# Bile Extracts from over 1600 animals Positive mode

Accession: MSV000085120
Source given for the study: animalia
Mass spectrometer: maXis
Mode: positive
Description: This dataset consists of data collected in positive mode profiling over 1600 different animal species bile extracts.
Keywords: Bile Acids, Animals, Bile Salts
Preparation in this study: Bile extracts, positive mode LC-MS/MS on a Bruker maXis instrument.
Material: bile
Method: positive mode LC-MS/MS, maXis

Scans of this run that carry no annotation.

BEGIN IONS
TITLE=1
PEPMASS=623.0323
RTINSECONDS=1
540.0057 100
623.0327 86
477.9885 36
558.0179 32
475.9898 21
393.9691 19
455.9894 18
415.9772 13
413.9758 13
541.0107 11
331.9531 11
351.9610 8
457.9865 7
269.9388 6
289.9436 5
373.9623 5
478.9864 5
125.9946 5
END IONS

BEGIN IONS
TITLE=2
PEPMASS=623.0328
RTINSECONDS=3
540.0065 100
623.0323 94
477.9911 40
558.0185 35
393.9702 24
455.9855 22
475.9927 18
415.9738 14
413.9727 13
541.0076 12
331.9542 11
351.9576 11
289.9420 7
353.9568 6
478.9838 6
457.9737 5
329.9582 4
290.9298 4
END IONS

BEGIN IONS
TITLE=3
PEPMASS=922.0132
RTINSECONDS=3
922.0172 100
677.9754 4
302.8670 3
427.0843 3
END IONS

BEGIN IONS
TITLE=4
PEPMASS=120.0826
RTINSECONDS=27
103.0573 100
120.0800 18
104.0582 12
102.0498 10
118.0632 7
105.0627 4
117.0580 2
106.0393 2
117.0262 2
95.0503 2
END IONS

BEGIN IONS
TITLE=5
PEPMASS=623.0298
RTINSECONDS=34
540.0046 100
623.0319 99
477.9882 42
558.0165 37
475.9919 23
393.9712 21
455.9843 21
413.9733 15
415.9701 15
541.0129 13
331.9533 12
289.9425 9
351.9578 9
478.9796 7
457.9846 7
353.9550 6
287.9509 5
290.9252 5
END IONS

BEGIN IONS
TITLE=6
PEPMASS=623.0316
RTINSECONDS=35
540.0049 100
623.0286 81
477.9901 41
558.0170 27
475.9951 21
455.9913 21
393.9711 19
413.9773 15
541.0048 14
415.9710 14
331.9510 11
289.9464 10
351.9557 9
457.9854 8
478.9803 6
333.9489 5
416.9562 5
287.9510 5
END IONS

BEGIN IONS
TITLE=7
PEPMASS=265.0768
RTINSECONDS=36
120.0825 100
103.0571 21
166.0899 20
121.0797 11
167.0839 11
152.0567 9
141.0622 9
220.1138 9
102.0350 8
166.1344 8
169.0726 7
137.1118 7
179.0781 6
221.0956 6
150.0788 6
164.0571 6
176.0087 6
138.0599 6
END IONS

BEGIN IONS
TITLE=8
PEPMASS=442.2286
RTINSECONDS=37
213.1263 100
116.0730 40
173.0962 26
270.1449 22
378.1273 19
215.1445 19
183.1170 16
195.0755 16
214.1329 15
120.0820 14
173.0799 13
155.0772 12
148.0617 10
230.1116 10
138.0490 9
264.0827 8
141.0822 8
383.1055 7
END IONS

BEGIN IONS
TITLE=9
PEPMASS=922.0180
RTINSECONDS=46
922.0118 100
175.1246 11
147.1171 7
381.1545 6
359.0837 5
559.0838 5
356.1600 5
677.9706 5
205.1013 5
END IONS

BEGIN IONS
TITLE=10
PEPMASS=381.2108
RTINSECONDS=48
213.1232 100
110.0687 28
156.0753 19
116.0719 15
141.1073 11
188.0723 11
252.0747 10
214.1272 10
169.0990 10
112.0906 10
181.1027 8
221.0863 8
235.1137 8
129.1104 8
136.0700 8
142.0985 8
217.0848 7
143.1219 7
END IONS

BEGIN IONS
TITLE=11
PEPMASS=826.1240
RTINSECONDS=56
622.0348 100
188.0729 44
205.0978 18
623.0403 13
189.0782 5
624.0314 5
621.8556 3
621.8938 3
146.0605 2
144.0820 2
621.8073 2
159.0948 2
188.0184 2
477.9702 2
539.9875 2
463.7800 2
454.2189 1
189.0544 1
END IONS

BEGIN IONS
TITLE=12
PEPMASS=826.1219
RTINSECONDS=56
622.0316 100
188.0718 48
623.0347 19
205.1018 14
189.0741 5
621.8572 5
146.0643 3
624.0380 2
188.0161 2
207.0959 2
201.0579 2
262.1311 2
621.3585 2
190.0704 2
134.0469 2
144.0781 1
602.9954 1
206.0829 1
END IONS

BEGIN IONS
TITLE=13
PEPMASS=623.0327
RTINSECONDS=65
540.0049 100
623.0312 88
477.9888 34
558.0175 31
393.9705 23
455.9889 20
475.9918 20
415.9731 15
413.9775 14
331.9506 14
541.0066 13
351.9572 9
289.9401 8
353.9565 5
457.9882 5
329.9542 5
269.9386 5
395.9591 4
END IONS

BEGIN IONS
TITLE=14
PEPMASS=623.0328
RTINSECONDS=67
540.0056 100
623.0314 88
477.9882 36
558.0163 27
475.9938 22
393.9683 20
455.9862 16
415.9716 13
413.9745 12
331.9542 12
541.0075 10
351.9602 7
290.9279 6
395.9706 5
289.9453 5
457.9903 5
478.9917 5
291.9404 5
END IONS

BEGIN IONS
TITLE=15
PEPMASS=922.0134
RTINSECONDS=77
922.0141 100
789.9564 5
301.1046 5
565.9603 5
673.0128 4
789.8906 4
514.1547 4
671.6125 3
126.0624 3
705.1312 3
END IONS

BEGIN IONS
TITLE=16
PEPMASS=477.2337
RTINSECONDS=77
213.1261 100
237.1278 17
192.1063 12
237.0681 8
214.1214 5
174.0919 5
267.0505 5
109.9955 4
132.0906 4
233.1308 4
162.0657 4
261.1223 4
265.1239 4
237.0968 4
258.0504 4
131.0451 4
202.1299 4
END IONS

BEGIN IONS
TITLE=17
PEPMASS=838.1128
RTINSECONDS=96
622.0322 100
218.0959 65
217.0971 29
644.0244 23
144.0865 23
219.0998 19
623.0351 16
218.0517 9
621.9238 9
644.9870 8
622.9996 8
539.9910 8
258.0599 6
625.0455 6
136.0810 6
203.0659 5
END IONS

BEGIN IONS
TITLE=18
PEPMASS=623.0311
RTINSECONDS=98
540.0067 100
623.0324 93
477.9863 36
558.0180 34
475.9928 23
393.9709 21
455.9828 19
413.9749 16
415.9720 15
331.9547 15
541.0119 12
351.9598 9
289.9478 7
457.9800 6
269.9389 6
329.9584 5
353.9528 5
287.9500 5
END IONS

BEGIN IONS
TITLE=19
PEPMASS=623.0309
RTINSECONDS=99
540.0054 100
623.0316 91
477.9890 38
558.0143 31
475.9924 23
393.9704 22
455.9867 21
413.9775 15
415.9755 15
541.0093 14
331.9537 13
351.9603 9
289.9430 8
269.9354 6
457.9832 6
290.9317 5
353.9548 5
291.9368 5
END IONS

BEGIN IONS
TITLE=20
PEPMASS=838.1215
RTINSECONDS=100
622.0330 100
218.0935 80
217.0996 37
144.0850 26
644.0049 23
219.0988 20
623.0391 15
621.9155 15
624.0542 13
622.9859 8
212.0866 7
115.0937 7
644.9977 5
END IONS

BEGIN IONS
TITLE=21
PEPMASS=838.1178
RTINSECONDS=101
622.0249 100
218.0909 50
144.0808 38
217.0974 32
644.0192 23
219.0977 17
623.0168 13
621.9198 10
643.9572 8
624.0238 7
540.0367 5
638.9120 5
486.7314 4
355.1834 4
END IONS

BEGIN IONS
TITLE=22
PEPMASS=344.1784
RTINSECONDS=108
201.1237 100
116.0735 32
141.1003 20
156.1018 20
183.1197 12
202.1333 11
183.1050 8
184.0965 8
202.1024 8
327.1083 6
335.0835 6
107.0879 6
187.0801 6
200.1397 6
155.1168 5
313.1029 5
171.1247 5
157.1080 5
END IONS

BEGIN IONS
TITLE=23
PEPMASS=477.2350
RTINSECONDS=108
213.1245 100
237.1185 22
214.1264 17
193.0966 6
174.0998 5
116.0688 5
217.0894 4
136.0760 4
192.1090 3
183.1555 3
360.2043 3
167.0555 3
227.0948 3
303.1190 3
125.8943 3
END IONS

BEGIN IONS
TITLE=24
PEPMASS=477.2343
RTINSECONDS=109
213.1253 100
237.1254 30
214.1282 14
116.0734 12
136.0778 11
192.1031 9
144.0765 5
238.1189 5
101.0787 3
137.0531 3
294.1124 3
165.0578 3
178.0728 3
193.0920 3
188.0756 3
147.0771 3
171.0883 3
213.0628 3
END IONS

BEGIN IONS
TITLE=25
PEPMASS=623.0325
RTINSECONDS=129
540.0067 100
623.0306 87
477.9884 42
558.0160 27
475.9901 23
455.9864 23
393.9691 20
415.9727 16
413.9754 14
331.9520 13
541.0120 11
351.9585 10
457.9857 7
289.9404 6
287.9512 6
329.9590 6
269.9409 5
373.9653 5
END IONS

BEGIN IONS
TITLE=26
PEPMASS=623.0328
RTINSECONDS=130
540.0070 100
623.0331 91
477.9892 40
558.0181 36
393.9700 27
475.9912 23
455.9901 22
413.9763 15
415.9714 13
541.0070 13
331.9548 11
289.9424 8
457.9827 7
351.9574 7
353.9574 6
269.9391 6
478.9838 6
290.9298 5
END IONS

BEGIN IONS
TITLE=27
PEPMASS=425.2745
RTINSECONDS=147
213.1237 100
214.1295 12
116.0730 11
211.1475 9
183.1547 8
185.1705 6
310.1727 4
215.1225 3
213.1626 3
126.0573 3
359.0817 3
195.1193 3
166.0469 2
98.0638 2
117.0698 2
129.0638 2
181.0808 2
274.0913 2
END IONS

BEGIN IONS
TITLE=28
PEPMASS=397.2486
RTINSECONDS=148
213.1242 100
141.1030 23
214.1266 22
116.0746 12
180.0668 11
187.1152 9
136.0820 8
157.1356 8
331.9455 8
183.0188 8
132.0853 7
199.0651 7
95.0892 6
219.0298 6
284.1409 6
203.0730 6
229.1618 6
128.0483 5
END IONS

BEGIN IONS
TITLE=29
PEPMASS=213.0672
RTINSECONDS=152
185.0706 100
167.0647 31
186.0756 24
140.0515 17
168.0681 10
195.0614 9
123.0953 6
208.0438 5
110.1101 4
158.8713 3
185.0148 3
107.9776 3
139.0793 3
184.8828 3
196.0642 3
END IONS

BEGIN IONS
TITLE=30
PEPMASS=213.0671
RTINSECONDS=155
185.0705 100
186.0752 18
140.0521 15
167.0612 13
168.0661 6
140.0256 3
154.0762 3
169.0789 2
130.9327 2
141.0552 2
211.1396 2
105.0518 2
116.0426 2
END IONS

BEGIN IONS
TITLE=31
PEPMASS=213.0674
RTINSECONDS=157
185.0715 100
167.0614 20
140.0497 15
186.0751 12
168.0583 4
158.0574 3
159.0584 3
195.0558 3
120.0859 3
213.0668 3
116.0457 3
107.9620 2
186.0259 2
110.0714 2
185.0192 2
138.9834 2
159.0076 2
164.0232 2
END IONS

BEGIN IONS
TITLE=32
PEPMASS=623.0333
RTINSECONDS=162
623.0321 100
540.0056 95
477.9895 38
558.0158 33
475.9919 22
455.9855 20
393.9708 18
413.9757 15
541.0076 14
415.9733 10
331.9570 10
351.9607 8
373.9641 7
457.9761 6
289.9481 5
333.9484 5
287.9436 5
559.0173 4
END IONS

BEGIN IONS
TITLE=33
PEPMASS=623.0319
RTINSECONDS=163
540.0047 100
623.0320 91
477.9901 36
558.0178 34
393.9699 23
455.9849 20
475.9927 19
413.9776 18
415.9713 14
541.0105 14
351.9606 9
331.9492 9
457.9828 8
289.9436 7
478.9887 6
287.9490 5
290.9266 5
125.9940 4
END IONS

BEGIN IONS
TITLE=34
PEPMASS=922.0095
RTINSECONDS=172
922.0173 100
301.0793 8
299.0950 4
456.1818 3
790.0220 3
186.0621 3
764.7184 3
789.9568 3
633.2883 3
434.1414 3
502.2906 3
249.0880 3
690.6201 3
807.2207 3
302.1497 3
END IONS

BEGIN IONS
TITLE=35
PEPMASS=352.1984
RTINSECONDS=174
209.1420 100
110.0751 69
164.1215 44
237.1350 23
207.0969 16
162.0510 15
210.1446 13
165.1241 12
116.0688 12
243.1118 10
192.0996 9
166.0567 9
120.0807 8
140.0732 7
318.0577 7
182.1056 7
113.0837 7
265.0845 7
END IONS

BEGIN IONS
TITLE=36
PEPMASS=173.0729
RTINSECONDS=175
155.0609 100
173.0716 44
128.0517 42
104.0511 36
156.0561 8
143.0706 8
116.0728 6
143.0549 6
129.0598 6
171.0588 5
136.0451 5
153.0698 5
148.0215 5
145.0750 5
END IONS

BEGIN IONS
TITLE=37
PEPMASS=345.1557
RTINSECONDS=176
282.1229 100
217.0619 84
189.0660 65
143.0628 64
171.0554 16
218.0635 13
199.0508 12
283.1291 11
116.0507 10
129.1008 6
144.0653 5
190.0732 4
218.0326 4
200.0525 3
190.0586 3
216.9992 3
172.0531 2
255.1329 2
END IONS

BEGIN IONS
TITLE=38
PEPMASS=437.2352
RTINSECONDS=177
437.2352 100
213.1255 78
116.0756 17
120.0823 10
214.1200 7
110.0784 7
199.1832 7
241.0758 7
197.1302 7
227.0903 5
208.0954 5
226.0913 5
305.1525 5
284.0315 5
256.0926 5
216.0808 4
243.1207 4
264.1462 4
END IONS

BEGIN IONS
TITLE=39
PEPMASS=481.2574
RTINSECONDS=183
481.2626 100
213.1236 16
136.0778 6
283.1024 5
160.0763 5
130.0716 5
192.1045 4
151.0999 4
235.1203 4
230.0773 4
170.0682 4
120.0832 4
255.1207 4
110.0759 4
156.0695 4
329.1159 3
235.1003 3
268.0876 3
END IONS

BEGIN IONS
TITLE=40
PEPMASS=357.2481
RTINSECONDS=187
129.1042 100
213.1242 42
197.1642 26
120.0846 21
116.0723 18
136.0766 16
170.0630 14
152.1452 13
213.0658 12
129.1360 12
116.0516 9
225.1756 9
185.0471 8
228.0977 8
242.1879 8
182.1121 7
189.1270 7
199.0646 7
END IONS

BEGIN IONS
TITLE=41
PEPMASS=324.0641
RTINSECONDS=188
143.0630 100
217.0599 38
189.0687 33
116.0502 26
171.0547 25
324.0630 25
199.0503 15
189.0452 11
192.0655 8
306.0648 7
114.0723 7
190.0704 7
116.0786 7
192.0885 7
233.0332 7
235.1274 6
171.0908 6
176.0987 6
END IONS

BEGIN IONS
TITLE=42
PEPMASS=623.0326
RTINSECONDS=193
540.0064 100
623.0332 93
477.9873 36
558.0165 34
393.9712 25
475.9916 23
455.9894 21
415.9716 16
413.9739 15
541.0071 12
331.9527 12
351.9630 9
457.9847 8
289.9438 7
291.9385 5
329.9591 5
290.9291 5
269.9397 5
END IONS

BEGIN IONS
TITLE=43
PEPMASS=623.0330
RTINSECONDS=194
540.0064 100
623.0303 87
477.9910 36
558.0180 29
455.9862 21
475.9936 20
393.9695 20
413.9751 17
415.9696 16
331.9536 11
541.0079 10
351.9554 9
289.9445 7
457.9855 6
287.9489 5
395.9681 5
478.9892 5
353.9525 4
END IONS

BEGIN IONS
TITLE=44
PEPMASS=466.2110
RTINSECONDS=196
230.1147 100
155.0880 26
226.1531 19
251.1534 19
209.1423 18
231.1174 17
173.0554 14
254.1538 12
302.0978 12
110.0731 12
230.0792 12
213.1220 10
166.0647 10
127.0521 8
249.0933 8
120.0803 8
426.1967 8
271.1122 8
END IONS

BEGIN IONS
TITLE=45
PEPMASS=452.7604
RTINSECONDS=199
409.2041 100
116.0733 79
312.1534 54
294.1782 40
231.0927 40
185.1647 38
213.1251 32
169.0920 31
196.0618 24
409.1533 23
410.1984 21
195.1148 20
185.0909 20
213.1604 20
213.0891 19
169.1366 19
427.2201 18
195.0831 16
END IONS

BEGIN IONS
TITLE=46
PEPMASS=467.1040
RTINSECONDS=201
217.0608 100
318.0566 64
189.0659 34
198.0655 28
143.0628 28
319.0549 18
120.9985 16
148.0408 14
218.0675 13
320.0671 11
272.0461 10
286.0766 10
242.1014 9
171.0565 8
240.0746 8
199.0556 8
404.1588 8
228.0719 8
END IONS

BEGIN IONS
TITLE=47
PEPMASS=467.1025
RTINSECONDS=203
217.0602 100
318.0545 81
189.0698 51
198.0652 35
148.0467 30
171.0586 24
228.0791 21
203.0333 16
350.0101 16
120.9990 16
272.0453 15
218.0625 15
199.0691 14
211.0774 14
320.0689 14
233.0370 13
143.0634 13
240.0732 13
END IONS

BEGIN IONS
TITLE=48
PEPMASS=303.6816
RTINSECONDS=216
126.0235 100
157.1053 6
127.0325 6
128.0248 6
110.0711 6
108.0074 5
133.1039 5
302.1080 5
225.1584 4
125.9862 4
203.0675 4
218.0013 4
206.1313 3
302.1720 3
253.1585 3
223.1517 3
171.1233 3
120.0810 3
END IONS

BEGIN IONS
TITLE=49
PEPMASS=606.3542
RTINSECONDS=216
606.3575 100
480.3188 35
481.3337 17
561.3284 6
568.2346 6
448.2949 5
586.2327 4
587.3065 4
229.1001 3
436.3126 3
482.3357 3
484.3174 3
477.2621 3
219.1857 3
126.0285 3
215.1480 3
525.2815 3
452.1520 3
END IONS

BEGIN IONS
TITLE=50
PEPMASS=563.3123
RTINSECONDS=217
563.3169 100
438.2965 58
439.3003 17
545.3042 5
440.3092 4
208.0632 4
157.0930 3
261.1577 3
185.0908 3
527.2932 3
213.1205 3
351.2297 2
420.1653 2
293.1558 2
347.2062 2
148.0022 2
441.2849 2
462.2639 2
END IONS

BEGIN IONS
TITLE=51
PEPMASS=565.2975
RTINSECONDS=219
565.2920 100
563.3171 34
440.2753 25
438.2952 13
217.1552 7
441.2816 7
550.2180 7
161.0938 5
439.2955 5
209.1355 4
126.0315 4
130.0471 4
145.1057 4
295.1326 4
213.1207 4
549.3458 4
196.0888 4
155.1147 4
END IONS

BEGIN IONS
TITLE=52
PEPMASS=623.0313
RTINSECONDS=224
540.0052 100
623.0312 90
477.9913 39
558.0144 35
455.9871 25
393.9709 22
475.9913 20
413.9774 17
415.9730 16
541.0082 13
331.9486 11
351.9618 11
289.9442 7
457.9801 6
290.9271 6
539.8929 6
287.9513 5
353.9551 5
END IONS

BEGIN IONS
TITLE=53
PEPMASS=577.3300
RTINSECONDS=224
577.3303 100
452.3099 51
453.3137 31
454.2960 18
535.2809 8
126.0229 7
559.3242 6
455.2989 6
410.2786 5
217.1631 5
536.2769 4
561.2978 3
434.3163 3
574.2161 2
199.1478 2
492.2971 2
560.3152 2
177.1255 2
END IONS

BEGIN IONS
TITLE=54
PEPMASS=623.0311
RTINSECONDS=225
540.0073 100
623.0332 94
477.9901 47
558.0156 32
455.9844 26
475.9928 26
393.9712 23
331.9510 17
541.0108 16
415.9695 15
413.9747 14
457.9881 10
373.9680 8
351.9597 8
289.9406 8
478.9868 6
559.0229 5
353.9520 5
END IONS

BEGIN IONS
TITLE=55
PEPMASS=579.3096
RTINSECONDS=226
576.3175 100
577.3206 91
579.3122 62
451.3047 32
452.3128 23
450.3040 14
576.2254 10
454.2974 9
535.2799 7
575.3093 6
453.3008 5
456.3177 5
577.1595 4
455.2972 4
456.2931 4
234.1460 4
558.2850 3
188.1515 3
END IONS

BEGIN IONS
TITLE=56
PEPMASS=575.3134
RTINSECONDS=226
575.3137 100
450.2997 28
451.3025 8
452.3081 4
233.1434 1
449.3119 1
573.2318 1
263.1377 1
234.1507 1
217.1580 1
453.3214 1
213.1213 1
194.1204 1
148.0082 1
450.1644 1
END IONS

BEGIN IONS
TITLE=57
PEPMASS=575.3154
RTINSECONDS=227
575.3146 100
450.2994 26
451.3042 10
452.3189 4
233.1411 2
573.2526 2
126.0219 2
449.2982 2
263.1391 2
213.1254 2
452.2492 1
453.3185 1
148.0041 1
175.1128 1
234.1458 1
449.3525 1
360.2025 1
450.1960 1
END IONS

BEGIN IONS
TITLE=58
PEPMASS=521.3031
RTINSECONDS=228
521.3020 100
396.2909 41
397.2895 17
148.0083 5
217.1614 4
263.1364 3
375.2307 3
397.2352 3
126.0972 3
140.1096 3
212.0531 3
395.3034 3
165.0412 2
185.1006 2
135.0797 2
129.1063 2
337.2516 2
398.3012 2
END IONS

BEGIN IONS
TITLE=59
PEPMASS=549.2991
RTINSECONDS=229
549.2991 100
424.2852 36
425.2868 11
335.2348 7
126.0226 7
460.2453 7
208.0625 6
333.2216 6
547.3228 6
217.1592 5
534.2155 5
478.2619 4
353.2432 4
423.2985 3
175.1505 3
336.2289 3
199.1458 3
512.2638 3
END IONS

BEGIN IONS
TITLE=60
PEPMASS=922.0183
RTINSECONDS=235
922.0124 100
410.0439 12
462.2563 8
480.2604 6
560.2188 4
411.0337 4
463.2628 4
478.2397 4
554.2913 4
409.9993 4
514.1474 4
514.2880 3
208.0659 3
295.1417 3
126.0198 3
700.3329 3
200.0905 3
677.9565 2
END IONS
